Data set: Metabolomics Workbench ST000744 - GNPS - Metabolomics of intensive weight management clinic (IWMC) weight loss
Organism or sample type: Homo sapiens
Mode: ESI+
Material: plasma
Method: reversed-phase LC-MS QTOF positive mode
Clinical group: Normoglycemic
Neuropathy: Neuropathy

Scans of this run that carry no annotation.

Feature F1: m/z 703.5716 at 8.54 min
vs [> 50 %] at m/z 703.5690.
m [5–20 %] at m/z 184.0715.
w [≤ 5 %] at m/z 335.2182	335.2410	447.3618	573.4709.

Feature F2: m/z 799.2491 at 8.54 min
vs [> 50 %] at m/z 799.2488.
m [5–20 %] at m/z 59.0620	184.0727	391.2860.
w [≤ 5 %] at m/z 149.0242	392.2695	392.3019	624.4974	658.6093	670.6164.

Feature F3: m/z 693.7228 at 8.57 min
vs [> 50 %] at m/z 693.7176.
s [20–50 %] at m/z 88.1118	414.2728	415.2746.
m [5–20 %] at m/z 301.1435	302.1414	413.2692	579.5291	630.6263	658.5948.

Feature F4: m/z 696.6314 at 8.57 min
vs [> 50 %] at m/z 696.6276.
s [20–50 %] at m/z 581.5414.
w [≤ 5 %] at m/z 59.0637	369.3541	579.5297	579.5557	580.5400	651.6570	679.4103	679.5773.

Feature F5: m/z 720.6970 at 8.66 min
vs [> 50 %] at m/z 720.7008.
m [5–20 %] at m/z 59.0625	579.5349.
w [≤ 5 %] at m/z 184.0739	369.3583	619.6277	644.6218	644.6445	660.6246	662.6442.

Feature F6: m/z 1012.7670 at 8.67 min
vs [> 50 %] at m/z 1012.7734.
m [5–20 %] at m/z 731.5080	927.6790	952.5325.
w [≤ 5 %] at m/z 402.2351	658.6000	731.4744	927.7039	952.7074	995.8010.

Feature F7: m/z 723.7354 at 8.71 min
vs [> 50 %] at m/z 723.7334.
s [20–50 %] at m/z 663.4571.
m [5–20 %] at m/z 88.1116	495.2681	551.3291	607.3945	618.6141	706.5114.
w [≤ 5 %] at m/z 370.3505	706.4677.

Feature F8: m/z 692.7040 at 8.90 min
vs [> 50 %] at m/z 413.2658	414.2683	692.7029.
s [20–50 %] at m/z 301.1411.
m [5–20 %] at m/z 59.0626	302.1434	657.5819.
w [≤ 5 %] at m/z 339.2945	393.3339	632.6207.

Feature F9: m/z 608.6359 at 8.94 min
vs [> 50 %] at m/z 608.6344.
s [20–50 %] at m/z 590.6237.
m [5–20 %] at m/z 268.2992	340.3594	591.6021.
w [≤ 5 %] at m/z 286.3091	496.2679	573.5945	591.3531	591.6271.

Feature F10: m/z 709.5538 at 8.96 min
vs [> 50 %] at m/z 709.5554.
w [≤ 5 %] at m/z 59.0618	88.1139	323.1963	341.2091	550.4974	651.6537	674.5848	692.6185	692.6649.

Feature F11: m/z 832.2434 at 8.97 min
vs [> 50 %] at m/z 832.2439.
m [5–20 %] at m/z 281.0515	355.0707.
w [≤ 5 %] at m/z 221.0842	341.0182	415.0370	429.0881	503.1079	577.1278	773.5150.

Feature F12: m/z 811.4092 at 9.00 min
vs [> 50 %] at m/z 811.4033.
s [20–50 %] at m/z 184.0726	709.3816.
w [≤ 5 %] at m/z 185.0757	693.3477	751.6351.

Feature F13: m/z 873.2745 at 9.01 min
vs [> 50 %] at m/z 873.2703.
s [20–50 %] at m/z 786.6047.
m [5–20 %] at m/z 184.0724.
w [≤ 5 %] at m/z 59.0633	600.4938	687.6680	786.5696	814.5785	815.6927	855.7361.

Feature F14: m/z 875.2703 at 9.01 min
vs [> 50 %] at m/z 875.2685.
m [5–20 %] at m/z 577.5169	601.5284	788.6203.
w [≤ 5 %] at m/z 59.0621	184.0719	575.4900	575.5186	602.5244	815.3818.

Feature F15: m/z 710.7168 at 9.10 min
vs [> 50 %] at m/z 710.7186.
m [5–20 %] at m/z 59.0621	411.3430	465.3916	493.4235	521.4550.
w [≤ 5 %] at m/z 88.1125	411.3635	439.3872	549.4908.

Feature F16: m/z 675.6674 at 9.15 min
vs [> 50 %] at m/z 640.6290.
s [20–50 %] at m/z 360.3524.
m [5–20 %] at m/z 675.6653.
w [≤ 5 %] at m/z 658.6385.

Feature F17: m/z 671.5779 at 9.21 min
vs [> 50 %] at m/z 369.3533	671.5817.
m [5–20 %] at m/z 367.3353	393.2971	636.6118	640.6377.
w [≤ 5 %] at m/z 109.1025	161.1304	303.2281	636.5825.

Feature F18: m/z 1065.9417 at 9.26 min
vs [> 50 %] at m/z 391.2838	640.6287	1065.9296.
s [20–50 %] at m/z 675.6650.
m [5–20 %] at m/z 149.0218	282.2798	408.3127	1006.4965	1048.8516.
w [≤ 5 %] at m/z 639.3197.

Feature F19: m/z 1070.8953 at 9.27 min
vs [> 50 %] at m/z 413.2657	680.6201	1070.8915.
m [5–20 %] at m/z 663.4537.
w [≤ 5 %] at m/z 414.2784	679.6227	680.4677	1009.4507.

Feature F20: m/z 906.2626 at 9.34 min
vs [> 50 %] at m/z 906.2648.
m [5–20 %] at m/z 355.0712	429.0899.
w [≤ 5 %] at m/z 184.0728	221.0828	281.0494	341.0174	415.0314	889.2365	889.7073.

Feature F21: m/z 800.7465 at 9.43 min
vs [> 50 %] at m/z 782.7428	800.7404.
m [5–20 %] at m/z 184.0739	264.2671	502.4952	520.5076.
w [≤ 5 %] at m/z 392.2849	518.4885	530.1936	783.6750.

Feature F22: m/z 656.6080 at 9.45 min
vs [> 50 %] at m/z 369.3509.
m [5–20 %] at m/z 309.0471	439.3795	591.3731	639.5745.
w [≤ 5 %] at m/z 271.2264	383.3199	411.3444	495.4492	639.4265.

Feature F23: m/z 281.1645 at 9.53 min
vs [> 50 %] at m/z 149.0224	150.0270	151.0279.
s [20–50 %] at m/z 281.1665.
m [5–20 %] at m/z 206.0879	207.0919.
w [≤ 5 %] at m/z 121.0271	122.0326	123.0340	205.0873.

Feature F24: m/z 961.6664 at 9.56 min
vs [> 50 %] at m/z 961.6743.
m [5–20 %] at m/z 649.5199	650.5272.
w [≤ 5 %] at m/z 616.5048	624.5137	626.5213	648.5123	926.7822	944.7469	944.7914.

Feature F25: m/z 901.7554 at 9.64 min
vs [> 50 %] at m/z 901.7632.
m [5–20 %] at m/z 597.7764.
w [≤ 5 %] at m/z 59.0626	596.7676	596.7914	598.7739	599.4929	613.8967	884.6835	898.9133.

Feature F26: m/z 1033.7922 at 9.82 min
vs [> 50 %] at m/z 948.7180	973.7253	975.7169.
m [5–20 %] at m/z 687.4880	875.7122	899.7097	938.5707	975.7586	1000.8000	1016.8475.

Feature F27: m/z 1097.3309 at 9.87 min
vs [> 50 %] at m/z 1097.3262.
w [≤ 5 %] at m/z 59.0638	818.7258	873.7099	899.7321	923.6832	973.7245	1061.0034.

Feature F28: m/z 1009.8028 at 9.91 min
vs [> 50 %] at m/z 1009.8022.
m [5–20 %] at m/z 924.7115	949.7330	951.7327.
w [≤ 5 %] at m/z 59.0624	851.7115	950.7249	992.7488	1006.5227.

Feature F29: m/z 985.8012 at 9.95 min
vs [> 50 %] at m/z 985.8026.
m [5–20 %] at m/z 900.7098	925.7209	927.7297.
w [≤ 5 %] at m/z 59.0626	88.1129	903.7277	925.6419	927.7744	968.7529.

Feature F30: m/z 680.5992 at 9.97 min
vs [> 50 %] at m/z 663.4528.
s [20–50 %] at m/z 369.3524	607.3862.
m [5–20 %] at m/z 495.2662	551.3268	663.5723	680.5952.
w [≤ 5 %] at m/z 295.2304	439.2026	663.6682.
